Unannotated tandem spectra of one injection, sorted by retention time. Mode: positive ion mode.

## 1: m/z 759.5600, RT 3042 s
|| ProductMz || I ||
|| 124.9995 || 2 ||
|| 184.0728 || 100 ||
|| 185.0765 || 30 ||
|| 186.0772 || 20 ||
|| 187.0806 || 3 ||

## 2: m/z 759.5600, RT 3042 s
|| ProductMz || I ||
|| 184.1036 || 100 ||
|| 185.0747 || 34 ||
|| 186.0703 || 21 ||
|| 187.0639 || 4 ||
|| 281.1612 || 2 ||
|| 496.5406 || 1 ||
|| 503.2784 || 1 ||
|| 504.3582 || 2 ||

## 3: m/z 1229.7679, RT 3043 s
|| ProductMz || I ||
|| 238.2737 || 25 ||
|| 309.3838 || 30 ||
|| 311.3746 || 59 ||
|| 430.5124 || 25 ||
|| 453.5062 || 37 ||
|| 568.6767 || 31 ||
|| 702.6448 || 22 ||
|| 713.7039 || 34 ||
|| 727.8257 || 36 ||
|| 731.0077 || 42 ||
|| 864.9902 || 25 ||
|| 889.9611 || 40 ||
|| 935.1697 || 22 ||
|| 967.3328 || 35 ||
|| 1005.1392 || 25 ||
|| 1027.1367 || 67 ||
|| 1071.8794 || 100 ||
|| 1075.5399 || 35 ||
|| 1119.9799 || 78 ||
|| 1157.1343 || 32 ||
|| 1175.3490 || 36 ||
|| 1212.1479 || 40 ||

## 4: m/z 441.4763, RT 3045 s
|| ProductMz || I ||
|| 257.3251 || 14 ||
|| 269.3381 || 59 ||
|| 270.2262 || 22 ||
|| 311.2852 || 38 ||
|| 315.3913 || 27 ||
|| 363.7485 || 15 ||
|| 380.7041 || 16 ||
|| 383.4506 || 28 ||
|| 386.8783 || 19 ||
|| 393.6909 || 18 ||
|| 395.3862 || 75 ||
|| 398.4730 || 18 ||
|| 399.4412 || 100 ||
|| 400.4672 || 19 ||
|| 405.7646 || 33 ||
|| 409.6798 || 17 ||
|| 411.7334 || 47 ||

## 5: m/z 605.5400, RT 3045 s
|| ProductMz || I ||
|| 165.1548 || 6 ||
|| 191.2300 || 4 ||
|| 195.2357 || 3 ||
|| 238.3029 || 3 ||
|| 247.3083 || 18 ||
|| 248.3046 || 25 ||
|| 249.3141 || 4 ||
|| 265.3206 || 96 ||
|| 266.2997 || 100 ||
|| 267.2627 || 19 ||
|| 303.3603 || 5 ||
|| 321.3655 || 40 ||
|| 322.3709 || 43 ||
|| 323.3897 || 11 ||
|| 324.4037 || 4 ||
|| 529.7875 || 5 ||
|| 530.7607 || 37 ||
|| 531.7812 || 11 ||
|| 548.8163 || 8 ||
|| 549.6135 || 8 ||
|| 587.7165 || 14 ||

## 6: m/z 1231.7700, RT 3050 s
|| ProductMz || I ||
|| 304.9940 || 10 ||
|| 309.7688 || 15 ||
|| 480.8141 || 24 ||
|| 528.8694 || 15 ||
|| 544.2132 || 17 ||
|| 598.1875 || 26 ||
|| 606.2946 || 9 ||
|| 752.6744 || 13 ||
|| 795.7091 || 19 ||
|| 867.1216 || 10 ||
|| 890.7855 || 11 ||
|| 933.6810 || 10 ||
|| 940.9357 || 100 ||
|| 946.2919 || 30 ||
|| 948.0436 || 9 ||
|| 975.7559 || 17 ||
|| 1028.1454 || 20 ||
|| 1073.0861 || 21 ||
|| 1120.2269 || 11 ||
|| 1158.3685 || 12 ||
|| 1172.2373 || 22 ||
|| 1200.0721 || 10 ||

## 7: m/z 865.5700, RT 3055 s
|| ProductMz || I ||
|| 291.2689 || 5 ||
|| 541.8457 || 7 ||
|| 583.7307 || 8 ||
|| 599.6552 || 41 ||
|| 605.7725 || 19 ||
|| 609.4200 || 8 ||
|| 629.7559 || 6 ||
|| 732.8857 || 5 ||
|| 734.7566 || 12 ||
|| 752.9292 || 6 ||
|| 793.8091 || 6 ||
|| 806.0897 || 11 ||
|| 806.8414 || 7 ||
|| 807.7562 || 19 ||
|| 810.7428 || 7 ||
|| 822.9265 || 6 ||
|| 829.9622 || 6 ||
|| 833.8776 || 100 ||
|| 847.1315 || 8 ||
|| 847.9250 || 29 ||
|| 849.0752 || 17 ||
|| 857.0865 || 12 ||

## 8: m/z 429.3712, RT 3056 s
|| ProductMz || I ||
|| 149.1181 || 3 ||
|| 173.1873 || 14 ||
|| 201.2370 || 100 ||
|| 219.2226 || 11 ||
|| 243.2647 || 6 ||
|| 261.2671 || 1 ||
|| 319.0923 || 9 ||
|| 341.1496 || 19 ||
|| 373.3908 || 2 ||

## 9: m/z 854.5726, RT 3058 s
|| ProductMz || I ||
|| 370.6517 || 24 ||
|| 533.6132 || 17 ||
|| 574.6085 || 19 ||
|| 575.8326 || 30 ||
|| 585.7630 || 34 ||
|| 588.6683 || 14 ||
|| 599.7767 || 38 ||
|| 600.7332 || 42 ||
|| 605.0165 || 18 ||
|| 636.2429 || 22 ||
|| 669.5797 || 30 ||
|| 671.7854 || 14 ||
|| 735.0516 || 33 ||
|| 735.8116 || 16 ||
|| 752.8721 || 17 ||
|| 753.9818 || 33 ||
|| 754.9630 || 60 ||
|| 794.9316 || 49 ||
|| 797.0696 || 22 ||
|| 822.9110 || 24 ||
|| 837.0027 || 100 ||
|| 837.9034 || 64 ||

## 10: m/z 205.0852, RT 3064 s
|| ProductMz || I ||
|| 62.9152 || 27 ||
|| 109.1505 || 100 ||
|| 116.1557 || 57 ||
|| 118.9521 || 24 ||
|| 123.9637 || 49 ||
|| 130.1651 || 40 ||
|| 133.0921 || 23 ||
|| 141.0798 || 24 ||
|| 146.1725 || 36 ||
|| 158.8277 || 31 ||
|| 164.1112 || 73 ||

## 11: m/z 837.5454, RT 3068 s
|| ProductMz || I ||
|| 305.2885 || 9 ||
|| 368.3405 || 9 ||
|| 445.6694 || 12 ||
|| 571.6909 || 14 ||
|| 577.7478 || 27 ||
|| 578.7665 || 47 ||
|| 652.7897 || 100 ||
|| 677.7438 || 10 ||
|| 678.7372 || 15 ||
|| 679.8270 || 9 ||
|| 680.7913 || 9 ||
|| 696.8484 || 12 ||
|| 706.7303 || 34 ||
|| 720.8557 || 10 ||
|| 725.8091 || 10 ||
|| 752.8683 || 17 ||
|| 780.0031 || 18 ||
|| 802.8031 || 56 ||
|| 805.9578 || 17 ||
|| 819.3789 || 16 ||
|| 820.2653 || 57 ||
|| 821.1279 || 9 ||

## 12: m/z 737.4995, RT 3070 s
|| ProductMz || I ||
|| 184.1847 || 90 ||
|| 185.1885 || 11 ||
|| 348.4083 || 2 ||
|| 530.0336 || 4 ||
|| 551.7738 || 4 ||
|| 552.7073 || 69 ||
|| 553.7675 || 3 ||
|| 570.6462 || 3 ||
|| 596.0475 || 4 ||
|| 596.6945 || 4 ||
|| 617.7186 || 3 ||
|| 635.5430 || 4 ||
|| 639.7257 || 40 ||
|| 650.6766 || 5 ||
|| 667.9048 || 3 ||
|| 679.0555 || 13 ||
|| 679.7413 || 100 ||
|| 680.7509 || 3 ||
|| 695.7335 || 4 ||
|| 719.0096 || 5 ||
|| 719.6808 || 8 ||
|| 720.6359 || 4 ||

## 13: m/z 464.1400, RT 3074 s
|| ProductMz || I ||
|| 95.0320 || 3 ||
|| 95.0855 || 5 ||
|| 106.9133 || 4 ||
|| 107.8894 || 4 ||
|| 132.9723 || 4 ||
|| 149.0443 || 24 ||
|| 151.0412 || 10 ||
|| 167.0545 || 8 ||
|| 223.0624 || 3 ||
|| 260.8750 || 4 ||
|| 267.3309 || 3 ||
|| 341.0147 || 11 ||
|| 342.0170 || 8 ||
|| 343.0143 || 40 ||
|| 345.0025 || 5 ||
|| 355.8003 || 3 ||
|| 359.0264 || 17 ||
|| 360.0265 || 15 ||
|| 361.0245 || 100 ||
|| 431.0844 || 22 ||
|| 462.1148 || 3 ||

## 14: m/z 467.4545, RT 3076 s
|| ProductMz || I ||
|| 169.1751 || 10 ||
|| 397.4627 || 2 ||
|| 406.7724 || 2 ||
|| 423.4355 || 1 ||
|| 435.6926 || 12 ||
|| 436.8460 || 1 ||
|| 439.7103 || 2 ||
|| 450.0869 || 100 ||
|| 450.9162 || 6 ||
|| 459.1859 || 2 ||

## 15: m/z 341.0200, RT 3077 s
|| ProductMz || I ||
|| 325.1997 || 100 ||
|| 326.2882 || 4 ||
|| 327.2068 || 1 ||

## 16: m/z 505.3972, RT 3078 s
|| ProductMz || I ||
|| 151.1976 || 3 ||
|| 281.2237 || 3 ||
|| 321.3608 || 2 ||
|| 333.3414 || 8 ||
|| 334.3530 || 7 ||
|| 349.3981 || 3 ||
|| 365.3304 || 2 ||
|| 403.4856 || 2 ||
|| 417.4765 || 3 ||
|| 428.4835 || 2 ||
|| 429.4908 || 2 ||
|| 433.6586 || 3 ||
|| 449.5036 || 11 ||
|| 459.6696 || 7 ||
|| 460.5348 || 9 ||
|| 461.6718 || 2 ||
|| 463.5677 || 5 ||
|| 473.6695 || 10 ||
|| 486.6739 || 9 ||
|| 487.5883 || 100 ||
|| 488.5740 || 19 ||
|| 497.0018 || 7 ||

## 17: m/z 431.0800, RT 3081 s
|| ProductMz || I ||
|| 149.0446 || 31 ||
|| 150.0433 || 4 ||
|| 151.0413 || 11 ||
|| 167.0551 || 11 ||
|| 168.0545 || 2 ||
|| 169.0515 || 4 ||
|| 202.1309 || 1 ||
|| 225.0423 || 4 ||
|| 226.0426 || 1 ||
|| 227.0384 || 4 ||
|| 324.9855 || 1 ||
|| 325.9838 || 1 ||
|| 326.9828 || 5 ||
|| 341.0170 || 7 ||
|| 342.0171 || 6 ||
|| 343.0147 || 44 ||
|| 344.9936 || 4 ||
|| 359.0279 || 18 ||
|| 360.0285 || 16 ||
|| 361.0251 || 100 ||
|| 431.0861 || 8 ||

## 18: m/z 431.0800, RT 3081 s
|| ProductMz || I ||
|| 341.1608 || 18 ||
|| 342.1590 || 18 ||
|| 343.1328 || 100 ||
|| 343.9373 || 4 ||
|| 360.2362 || 1 ||
|| 361.1058 || 5 ||

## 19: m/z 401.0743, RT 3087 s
|| ProductMz || I ||
|| 183.1363 || 4 ||
|| 191.1458 || 21 ||
|| 203.2257 || 5 ||
|| 221.0870 || 4 ||
|| 271.3078 || 5 ||
|| 281.3198 || 9 ||
|| 289.2881 || 11 ||
|| 300.3409 || 35 ||
|| 313.6615 || 4 ||
|| 317.3044 || 5 ||
|| 340.7368 || 12 ||
|| 341.4112 || 14 ||
|| 345.7527 || 5 ||
|| 357.4133 || 6 ||
|| 359.3186 || 11 ||
|| 366.4038 || 5 ||
|| 368.6667 || 4 ||
|| 383.4631 || 100 ||
|| 392.2887 || 4 ||

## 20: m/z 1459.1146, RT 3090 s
|| ProductMz || I ||
|| 685.7589 || 2 ||
|| 703.7760 || 54 ||
|| 704.5350 || 1 ||
|| 717.8821 || 3 ||
|| 755.7045 || 1 ||
|| 756.7723 || 79 ||
|| 757.7047 || 2 ||
|| 770.7775 || 9 ||
|| 859.9600 || 2 ||
|| 880.8274 || 1 ||
|| 886.8096 || 1 ||
|| 939.8347 || 100 ||
|| 940.6428 || 3 ||
|| 1400.4965 || 1 ||

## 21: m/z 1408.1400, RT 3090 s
|| ProductMz || I ||
|| 98.9842 || 4 ||
|| 104.1069 || 2 ||
|| 124.9997 || 11 ||
|| 184.0732 || 100 ||
|| 185.0768 || 13 ||
|| 186.0776 || 3 ||

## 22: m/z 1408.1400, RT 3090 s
|| ProductMz || I ||
|| 367.2600 || 1 ||
|| 685.8311 || 3 ||
|| 686.8126 || 3 ||
|| 703.8312 || 85 ||
|| 704.8198 || 100 ||
|| 705.8102 || 25 ||
|| 717.8140 || 4 ||
|| 718.8724 || 4 ||
|| 807.0328 || 1 ||
|| 808.0416 || 1 ||
|| 886.9331 || 54 ||
|| 887.9044 || 76 ||
|| 888.8838 || 24 ||

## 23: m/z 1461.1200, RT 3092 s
|| ProductMz || I ||
|| 685.9541 || 2 ||
|| 686.8506 || 2 ||
|| 703.0349 || 2 ||
|| 703.8312 || 42 ||
|| 704.8386 || 45 ||
|| 705.8882 || 8 ||
|| 717.8688 || 2 ||
|| 718.8454 || 3 ||
|| 730.7643 || 7 ||
|| 731.8842 || 3 ||
|| 744.8577 || 1 ||
|| 756.7909 || 57 ||
|| 757.8250 || 70 ||
|| 758.7772 || 16 ||
|| 770.9113 || 6 ||
|| 771.8717 || 7 ||
|| 772.8251 || 1 ||
|| 860.9193 || 2 ||
|| 939.0822 || 4 ||
|| 939.9341 || 59 ||
|| 940.9165 || 100 ||
|| 941.9250 || 25 ||

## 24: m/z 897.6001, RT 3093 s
|| ProductMz || I ||
|| 272.1482 || 10 ||
|| 369.3200 || 10 ||
|| 415.3505 || 10 ||
|| 548.7639 || 11 ||
|| 558.5714 || 9 ||
|| 582.9180 || 9 ||
|| 667.4945 || 9 ||
|| 703.8833 || 100 ||
|| 710.1322 || 10 ||
|| 715.1011 || 12 ||
|| 752.9792 || 13 ||
|| 756.8932 || 55 ||
|| 781.0042 || 32 ||
|| 826.7108 || 11 ||
|| 838.1831 || 12 ||
|| 839.0541 || 11 ||
|| 840.0837 || 21 ||
|| 855.9855 || 11 ||
|| 860.9576 || 9 ||
|| 865.7749 || 16 ||
|| 880.0060 || 24 ||
|| 881.0211 || 14 ||

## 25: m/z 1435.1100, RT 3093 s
|| ProductMz || I ||
|| 685.7838 || 1 ||
|| 686.8965 || 2 ||
|| 703.7932 || 49 ||
|| 704.8138 || 51 ||
|| 705.8000 || 9 ||
|| 717.8192 || 3 ||
|| 718.9008 || 3 ||
|| 730.7906 || 58 ||
|| 731.7899 || 72 ||
|| 732.7917 || 15 ||
|| 744.7983 || 5 ||
|| 745.9031 || 9 ||
|| 746.8981 || 2 ||
|| 833.9750 || 1 ||
|| 834.8707 || 2 ||
|| 854.8986 || 1 ||
|| 887.9597 || 1 ||
|| 913.8704 || 66 ||
|| 914.8914 || 100 ||
|| 915.8679 || 28 ||
|| 1375.4565 || 2 ||
|| 1376.5212 || 1 ||

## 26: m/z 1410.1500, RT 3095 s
|| ProductMz || I ||
|| 98.9840 || 1 ||
|| 104.1068 || 1 ||
|| 124.9995 || 6 ||
|| 184.0728 || 100 ||
|| 185.0765 || 22 ||
|| 186.0771 || 12 ||
|| 187.0805 || 1 ||
|| 1268.4633 || 1 ||

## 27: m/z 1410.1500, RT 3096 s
|| ProductMz || I ||
|| 367.3942 || 2 ||
|| 368.2848 || 1 ||
|| 686.9432 || 3 ||
|| 687.8275 || 2 ||
|| 688.8190 || 2 ||
|| 703.0332 || 1 ||
|| 703.8420 || 37 ||
|| 704.8457 || 97 ||
|| 705.8018 || 100 ||
|| 706.7847 || 52 ||
|| 707.7850 || 6 ||
|| 717.9736 || 2 ||
|| 718.8978 || 5 ||
|| 719.8702 || 4 ||
|| 720.8425 || 3 ||
|| 808.9474 || 1 ||
|| 886.9655 || 15 ||
|| 887.9475 || 50 ||
|| 888.9038 || 87 ||
|| 889.8917 || 57 ||
|| 891.0051 || 12 ||
|| 1391.4581 || 1 ||

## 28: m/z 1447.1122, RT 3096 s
|| ProductMz || I ||
|| 685.7519 || 2 ||
|| 703.7687 || 56 ||
|| 704.7197 || 2 ||
|| 717.8854 || 3 ||
|| 741.8877 || 1 ||
|| 744.7405 || 78 ||
|| 745.5003 || 3 ||
|| 758.8761 || 8 ||
|| 847.9011 || 1 ||
|| 868.7269 || 2 ||
|| 886.9705 || 2 ||
|| 927.0485 || 6 ||
|| 927.9172 || 100 ||
|| 1388.4135 || 1 ||

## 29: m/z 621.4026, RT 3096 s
|| ProductMz || I ||
|| 107.0489 || 15 ||
|| 135.0800 || 16 ||
|| 163.1112 || 100 ||
|| 509.2795 || 2 ||

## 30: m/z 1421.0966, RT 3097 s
|| ProductMz || I ||
|| 685.8311 || 2 ||
|| 703.7944 || 65 ||
|| 704.6479 || 1 ||
|| 716.9152 || 1 ||
|| 717.8834 || 7 ||
|| 718.7633 || 78 ||
|| 730.9166 || 2 ||
|| 732.8574 || 7 ||
|| 821.8964 || 3 ||
|| 842.8414 || 2 ||
|| 887.0042 || 3 ||
|| 900.0714 || 1 ||
|| 901.8630 || 100 ||
|| 902.9438 || 4 ||

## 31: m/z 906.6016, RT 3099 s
|| ProductMz || I ||
|| 216.9231 || 29 ||
|| 257.9349 || 35 ||
|| 309.7787 || 100 ||
|| 341.3304 || 54 ||
|| 524.5151 || 41 ||
|| 566.5293 || 54 ||
|| 572.3956 || 45 ||
|| 601.8254 || 48 ||
|| 628.7264 || 29 ||
|| 632.1700 || 38 ||
|| 640.6497 || 34 ||
|| 652.5126 || 30 ||
|| 687.8400 || 72 ||
|| 699.2831 || 42 ||
|| 716.0878 || 36 ||
|| 776.9680 || 57 ||
|| 789.7788 || 45 ||
|| 809.2950 || 45 ||
|| 871.0441 || 47 ||
|| 873.3043 || 82 ||
|| 886.7996 || 34 ||
|| 888.8970 || 43 ||

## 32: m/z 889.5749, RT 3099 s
|| ProductMz || I ||
|| 367.3373 || 7 ||
|| 581.6163 || 7 ||
|| 607.5750 || 14 ||
|| 627.7921 || 6 ||
|| 628.8051 || 9 ||
|| 629.7194 || 100 ||
|| 630.3746 || 4 ||
|| 703.7985 || 11 ||
|| 704.8805 || 17 ||
|| 705.8103 || 27 ||
|| 706.8867 || 64 ||
|| 724.4144 || 5 ||
|| 744.8748 || 7 ||
|| 756.6484 || 6 ||
|| 757.8649 || 15 ||
|| 758.8104 || 82 ||
|| 831.7924 || 4 ||
|| 853.9084 || 5 ||
|| 857.8728 || 5 ||
|| 871.8284 || 41 ||
|| 873.0388 || 4 ||
|| 874.5195 || 4 ||

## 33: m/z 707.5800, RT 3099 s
|| ProductMz || I ||
|| 124.9993 || 3 ||
|| 184.0728 || 100 ||
|| 185.0765 || 45 ||
|| 186.0772 || 47 ||
|| 187.0807 || 12 ||
|| 188.0816 || 2 ||

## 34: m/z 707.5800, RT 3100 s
|| ProductMz || I ||
|| 184.1120 || 100 ||
|| 185.1298 || 54 ||
|| 186.1835 || 51 ||
|| 187.1562 || 9 ||
|| 583.7661 || 2 ||
|| 651.6136 || 1 ||
|| 688.9554 || 20 ||
|| 689.7648 || 10 ||

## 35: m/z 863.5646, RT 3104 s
|| ProductMz || I ||
|| 503.7124 || 1 ||
|| 520.7191 || 11 ||
|| 521.7546 || 22 ||
|| 538.7020 || 2 ||
|| 539.7831 || 7 ||
|| 542.1122 || 1 ||
|| 579.5330 || 2 ||
|| 583.6436 || 2 ||
|| 603.7987 || 12 ||
|| 678.8785 || 1 ||
|| 683.9176 || 2 ||
|| 730.9349 || 2 ||
|| 731.8015 || 2 ||
|| 732.8413 || 10 ||
|| 747.0050 || 1 ||
|| 828.0747 || 1 ||
|| 845.8766 || 100 ||
|| 846.7336 || 1 ||
|| 847.7146 || 2 ||

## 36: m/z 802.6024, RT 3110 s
|| ProductMz || I ||
|| 184.1251 || 100 ||
|| 184.8731 || 5 ||
|| 445.3955 || 8 ||
|| 503.6948 || 6 ||
|| 504.5091 || 10 ||
|| 520.5018 || 7 ||
|| 536.7324 || 8 ||
|| 538.7196 || 7 ||
|| 547.6339 || 6 ||
|| 603.8264 || 91 ||
|| 604.7162 || 6 ||
|| 617.7742 || 63 ||
|| 619.7386 || 27 ||
|| 681.8002 || 10 ||
|| 683.7650 || 15 ||
|| 742.7886 || 10 ||
|| 743.7029 || 87 ||
|| 744.8842 || 16 ||
|| 769.0825 || 7 ||
|| 770.8644 || 11 ||
|| 784.8113 || 45 ||
|| 785.8136 || 11 ||

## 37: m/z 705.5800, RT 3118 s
|| ProductMz || I ||
|| 184.1771 || 100 ||
|| 185.1096 || 18 ||
|| 186.2082 || 12 ||
|| 686.8440 || 3 ||
|| 687.9367 || 10 ||

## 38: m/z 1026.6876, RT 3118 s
|| ProductMz || I ||
|| 522.7791 || 20 ||
|| 523.6351 || 1 ||
|| 540.7373 || 100 ||
|| 702.2778 || 5 ||
|| 702.8885 || 14 ||
|| 864.8243 || 33 ||
|| 1009.0049 || 4 ||

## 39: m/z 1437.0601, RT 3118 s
|| ProductMz || I ||
|| 706.7922 || 97 ||
|| 707.7985 || 31 ||
|| 720.7743 || 13 ||
|| 721.8098 || 6 ||
|| 729.3900 || 1 ||
|| 730.7821 || 100 ||
|| 731.7976 || 35 ||
|| 744.7911 || 15 ||
|| 745.8668 || 5 ||
|| 815.9611 || 1 ||
|| 889.9655 || 5 ||
|| 890.9915 || 3 ||
|| 913.8966 || 6 ||
|| 914.9818 || 4 ||
|| 1377.3998 || 4 ||
|| 1378.4207 || 3 ||

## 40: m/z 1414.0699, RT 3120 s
|| ProductMz || I ||
|| 706.7439 || 91 ||
|| 707.7366 || 100 ||
|| 708.7148 || 21 ||
|| 720.8395 || 13 ||
|| 721.7461 || 15 ||
|| 722.7496 || 3 ||
|| 792.9822 || 2 ||
|| 889.8226 || 5 ||
|| 890.8722 || 6 ||
|| 891.8792 || 2 ||
|| 1354.4149 || 5 ||
|| 1355.3455 || 3 ||

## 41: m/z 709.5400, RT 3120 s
|| ProductMz || I ||
|| 124.9994 || 2 ||
|| 184.0728 || 100 ||
|| 185.0765 || 32 ||
|| 186.0771 || 23 ||
|| 187.0808 || 2 ||

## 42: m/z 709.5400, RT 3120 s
|| ProductMz || I ||
|| 184.1494 || 100 ||
|| 185.1412 || 35 ||
|| 186.1913 || 16 ||

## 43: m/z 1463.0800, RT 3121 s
|| ProductMz || I ||
|| 706.7697 || 89 ||
|| 707.7802 || 31 ||
|| 720.7938 || 12 ||
|| 721.7964 || 4 ||
|| 730.7454 || 2 ||
|| 731.7698 || 3 ||
|| 732.8983 || 2 ||
|| 756.8013 || 100 ||
|| 757.8031 || 39 ||
|| 758.9243 || 1 ||
|| 770.8103 || 12 ||
|| 771.8190 || 5 ||
|| 841.8279 || 1 ||
|| 889.8381 || 4 ||
|| 891.0281 || 1 ||
|| 939.8650 || 4 ||
|| 940.8778 || 3 ||
|| 1403.3888 || 4 ||
|| 1404.3934 || 4 ||

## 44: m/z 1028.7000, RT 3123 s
|| ProductMz || I ||
|| 335.4100 || 2 ||
|| 522.8279 || 13 ||
|| 523.7872 || 26 ||
|| 524.7945 || 12 ||
|| 525.4883 || 1 ||
|| 540.7150 || 48 ||
|| 541.7700 || 100 ||
|| 542.8004 || 91 ||
|| 543.6091 || 6 ||
|| 627.7985 || 2 ||
|| 702.7716 || 8 ||
|| 703.8489 || 17 ||
|| 704.8292 || 23 ||
|| 810.8120 || 2 ||
|| 846.9031 || 1 ||
|| 864.5421 || 4 ||
|| 865.2461 || 8 ||
|| 865.9825 || 21 ||
|| 866.9999 || 60 ||
|| 905.1519 || 1 ||
|| 1011.0698 || 10 ||
|| 1020.0309 || 2 ||

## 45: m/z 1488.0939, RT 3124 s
|| ProductMz || I ||
|| 706.7869 || 81 ||
|| 707.9061 || 3 ||
|| 720.8174 || 11 ||
|| 730.9008 || 5 ||
|| 731.7800 || 7 ||
|| 732.7972 || 2 ||
|| 744.9541 || 1 ||
|| 756.7249 || 6 ||
|| 757.7888 || 5 ||
|| 758.8777 || 2 ||
|| 781.0488 || 3 ||
|| 781.9540 || 4 ||
|| 782.8344 || 100 ||
|| 784.0083 || 3 ||
|| 784.9454 || 1 ||
|| 796.8372 || 13 ||
|| 889.9415 || 5 ||
|| 966.0320 || 7 ||
|| 967.0563 || 1 ||
|| 967.9127 || 2 ||
|| 1428.6648 || 2 ||
|| 1429.5381 || 5 ||

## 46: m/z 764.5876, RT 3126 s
|| ProductMz || I ||
|| 577.7706 || 7 ||
|| 578.7527 || 12 ||
|| 579.7447 || 61 ||
|| 580.9803 || 2 ||
|| 594.6254 || 1 ||
|| 623.9550 || 2 ||
|| 706.7731 || 100 ||
|| 707.4832 || 3 ||
|| 747.0896 || 3 ||

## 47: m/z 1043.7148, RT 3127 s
|| ProductMz || I ||
|| 282.1871 || 4 ||
|| 305.3448 || 5 ||
|| 309.3068 || 5 ||
|| 336.3487 || 4 ||
|| 433.4041 || 3 ||
|| 439.5185 || 3 ||
|| 487.4034 || 3 ||
|| 496.2596 || 3 ||
|| 498.7168 || 4 ||
|| 577.6187 || 3 ||
|| 677.9596 || 3 ||
|| 709.7295 || 3 ||
|| 730.7632 || 100 ||
|| 889.9236 || 3 ||
|| 928.2144 || 4 ||
|| 944.9272 || 3 ||
|| 1003.3331 || 4 ||
|| 1004.4489 || 4 ||
|| 1008.4308 || 3 ||
|| 1011.9077 || 3 ||
|| 1025.0242 || 3 ||
|| 1026.1636 || 13 ||

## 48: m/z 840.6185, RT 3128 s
|| ProductMz || I ||
|| 184.2018 || 38 ||
|| 309.3545 || 84 ||
|| 321.3787 || 6 ||
|| 497.5028 || 4 ||
|| 560.9114 || 9 ||
|| 585.6030 || 4 ||
|| 653.8003 || 6 ||
|| 654.7723 || 29 ||
|| 655.7921 || 100 ||
|| 706.8480 || 7 ||
|| 707.7438 || 57 ||
|| 708.7655 || 61 ||
|| 709.8267 || 82 ||
|| 726.8668 || 4 ||
|| 770.8146 || 5 ||
|| 780.9896 || 9 ||
|| 782.2637 || 10 ||
|| 782.8777 || 24 ||
|| 808.9341 || 7 ||
|| 822.9589 || 13 ||
|| 824.0386 || 15 ||
|| 826.2656 || 4 ||

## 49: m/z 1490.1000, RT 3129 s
|| ProductMz || I ||
|| 706.7686 || 65 ||
|| 707.7584 || 68 ||
|| 708.7111 || 17 ||
|| 720.8595 || 9 ||
|| 721.7998 || 12 ||
|| 722.8254 || 1 ||
|| 782.8271 || 78 ||
|| 783.8204 || 100 ||
|| 784.8048 || 20 ||
|| 785.5196 || 1 ||
|| 796.8401 || 11 ||
|| 797.8529 || 13 ||
|| 798.8549 || 4 ||
|| 889.8406 || 2 ||
|| 890.8978 || 5 ||
|| 891.7836 || 1 ||
|| 966.0961 || 3 ||
|| 966.9745 || 7 ||
|| 968.0052 || 2 ||
|| 1430.4891 || 6 ||
|| 1431.4097 || 3 ||

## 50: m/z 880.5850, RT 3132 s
|| ProductMz || I ||
|| 219.1881 || 30 ||
|| 227.1059 || 31 ||
|| 228.2861 || 48 ||
|| 525.7911 || 23 ||
|| 528.6182 || 25 ||
|| 556.8526 || 34 ||
|| 559.9697 || 19 ||
|| 601.8777 || 77 ||
|| 620.9909 || 21 ||
|| 623.9102 || 72 ||
|| 624.8172 || 53 ||
|| 637.9614 || 26 ||
|| 661.7431 || 33 ||
|| 706.7803 || 35 ||
|| 724.8416 || 22 ||
|| 796.7483 || 20 ||
|| 807.7438 || 33 ||
|| 820.7936 || 85 ||
|| 821.5393 || 45 ||
|| 848.8726 || 38 ||
|| 851.9061 || 52 ||
|| 862.9761 || 100 ||

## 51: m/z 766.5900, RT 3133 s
|| ProductMz || I ||
|| 95.0849 || 8 ||
|| 111.9456 || 7 ||
|| 146.9812 || 61 ||
|| 159.8083 || 6 ||
|| 184.0727 || 100 ||
|| 260.0616 || 6 ||
|| 277.9820 || 9 ||
|| 381.3976 || 7 ||
|| 404.2964 || 6 ||
|| 432.3115 || 7 ||
|| 481.5653 || 7 ||
|| 561.4873 || 22 ||
|| 583.4688 || 47 ||
|| 603.5096 || 10 ||
|| 606.1553 || 7 ||
|| 687.0230 || 6 ||
|| 706.5273 || 8 ||
|| 707.4572 || 12 ||

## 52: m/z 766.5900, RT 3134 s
|| ProductMz || I ||
|| 184.1884 || 5 ||
|| 346.2550 || 3 ||
|| 377.3651 || 7 ||
|| 421.4860 || 4 ||
|| 483.5079 || 4 ||
|| 535.2047 || 2 ||
|| 579.1470 || 2 ||
|| 579.8381 || 6 ||
|| 580.8379 || 7 ||
|| 581.7214 || 11 ||
|| 583.6656 || 13 ||
|| 603.8960 || 3 ||
|| 625.7637 || 40 ||
|| 626.7336 || 2 ||
|| 668.6082 || 2 ||
|| 703.6417 || 2 ||
|| 706.9669 || 7 ||
|| 707.7102 || 100 ||
|| 708.7380 || 84 ||
|| 728.6998 || 2 ||
|| 748.8961 || 12 ||
|| 749.7888 || 11 ||

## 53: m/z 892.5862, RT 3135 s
|| ProductMz || I ||
|| 283.3260 || 49 ||
|| 306.3784 || 22 ||
|| 346.6673 || 68 ||
|| 533.5276 || 25 ||
|| 546.4271 || 31 ||
|| 618.2800 || 24 ||
|| 623.9221 || 26 ||
|| 650.4445 || 49 ||
|| 704.9800 || 43 ||
|| 706.8767 || 100 ||
|| 707.9481 || 54 ||
|| 761.8197 || 70 ||
|| 764.9646 || 23 ||
|| 814.6290 || 22 ||
|| 816.9927 || 49 ||
|| 830.9478 || 22 ||
|| 833.2130 || 27 ||
|| 843.5814 || 25 ||
|| 860.9210 || 23 ||
|| 874.0221 || 32 ||
|| 874.9734 || 51 ||
|| 875.9076 || 71 ||

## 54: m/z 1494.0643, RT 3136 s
|| ProductMz || I ||
|| 706.7679 || 100 ||
|| 707.8416 || 51 ||
|| 708.6693 || 11 ||
|| 709.8518 || 14 ||
|| 720.7998 || 12 ||
|| 721.8754 || 14 ||
|| 732.0364 || 15 ||
|| 756.8669 || 10 ||
|| 783.9052 || 9 ||
|| 784.9128 || 12 ||
|| 785.9392 || 31 ||
|| 786.8047 || 67 ||
|| 787.9747 || 95 ||
|| 788.8983 || 75 ||
|| 801.9541 || 10 ||
|| 802.9861 || 10 ||
|| 968.7808 || 11 ||
|| 1140.5168 || 8 ||
|| 1229.8445 || 42 ||
|| 1237.5112 || 9 ||
|| 1435.3411 || 21 ||
|| 1476.0992 || 15 ||

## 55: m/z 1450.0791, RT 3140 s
|| ProductMz || I ||
|| 704.8281 || 1 ||
|| 706.7648 || 79 ||
|| 707.6335 || 3 ||
|| 720.7706 || 10 ||
|| 730.7875 || 1 ||
|| 732.9019 || 2 ||
|| 733.8412 || 1 ||
|| 742.9839 || 1 ||
|| 744.7803 || 100 ||
|| 745.7300 || 5 ||
|| 758.7992 || 12 ||
|| 792.0575 || 1 ||
|| 868.8528 || 1 ||
|| 889.8247 || 6 ||
|| 928.0096 || 5 ||
|| 929.9957 || 1 ||
|| 1391.3929 || 4 ||

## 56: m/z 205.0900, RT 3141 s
|| ProductMz || I ||
|| 71.0382 || 38 ||
|| 72.9915 || 42 ||
|| 111.9685 || 29 ||
|| 121.9895 || 100 ||
|| 130.1579 || 55 ||
|| 147.1885 || 82 ||
|| 157.2014 || 55 ||
|| 171.9589 || 25 ||
|| 176.1280 || 54 ||
|| 176.8949 || 43 ||

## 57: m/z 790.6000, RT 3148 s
|| ProductMz || I ||
|| 184.1534 || 6 ||
|| 603.7603 || 13 ||
|| 604.8268 || 19 ||
|| 605.7648 || 100 ||
|| 606.7803 || 2 ||
|| 731.7079 || 1 ||
|| 732.7688 || 10 ||
|| 772.8624 || 9 ||

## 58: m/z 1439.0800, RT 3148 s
|| ProductMz || I ||
|| 706.7522 || 100 ||
|| 707.7585 || 36 ||
|| 708.8411 || 1 ||
|| 720.8066 || 10 ||
|| 721.8572 || 6 ||
|| 730.8151 || 1 ||
|| 731.8784 || 4 ||
|| 732.7932 || 98 ||
|| 733.7854 || 43 ||
|| 746.8096 || 14 ||
|| 747.8286 || 8 ||
|| 818.9270 || 1 ||
|| 856.9022 || 1 ||
|| 889.8457 || 6 ||
|| 890.9249 || 2 ||
|| 915.9163 || 5 ||
|| 916.9321 || 2 ||
|| 1379.5199 || 4 ||
|| 1380.4116 || 5 ||

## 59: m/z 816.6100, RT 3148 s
|| ProductMz || I ||
|| 184.1764 || 100 ||
|| 475.5555 || 2 ||
|| 476.5677 || 2 ||
|| 478.4243 || 2 ||
|| 528.6475 || 2 ||
|| 561.7391 || 2 ||
|| 575.7687 || 2 ||
|| 603.7919 || 2 ||
|| 629.8683 || 9 ||
|| 630.8170 || 14 ||
|| 631.7725 || 78 ||
|| 632.5415 || 4 ||
|| 633.8181 || 2 ||
|| 675.9009 || 2 ||
|| 719.2146 || 1 ||
|| 731.7510 || 5 ||
|| 757.7516 || 2 ||
|| 758.8174 || 4 ||
|| 773.2449 || 2 ||
|| 798.8489 || 13 ||
|| 799.8782 || 1 ||

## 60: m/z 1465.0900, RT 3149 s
|| ProductMz || I ||
|| 706.8022 || 13 ||
|| 707.7999 || 20 ||
|| 708.8766 || 11 ||
|| 720.8552 || 2 ||
|| 721.8156 || 2 ||
|| 722.7996 || 2 ||
|| 732.0103 || 5 ||
|| 732.8185 || 100 ||
|| 733.7926 || 36 ||
|| 734.7273 || 3 ||
|| 746.8463 || 13 ||
|| 747.8341 || 5 ||
|| 756.8054 || 12 ||
|| 757.8098 || 21 ||
|| 758.8594 || 17 ||
|| 759.8370 || 4 ||
|| 771.9403 || 3 ||
|| 772.8457 || 2 ||
|| 915.9534 || 7 ||
|| 917.0153 || 2 ||
|| 1405.5795 || 3 ||
|| 1406.5878 || 3 ||

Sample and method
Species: Homo sapiens
Mass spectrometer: LTQ Orbitrap Velos
Treatment: icMERS-CoV infection
Method: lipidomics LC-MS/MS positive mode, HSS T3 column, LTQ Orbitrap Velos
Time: 36 h
Material: primary human airway epithelial cells
Data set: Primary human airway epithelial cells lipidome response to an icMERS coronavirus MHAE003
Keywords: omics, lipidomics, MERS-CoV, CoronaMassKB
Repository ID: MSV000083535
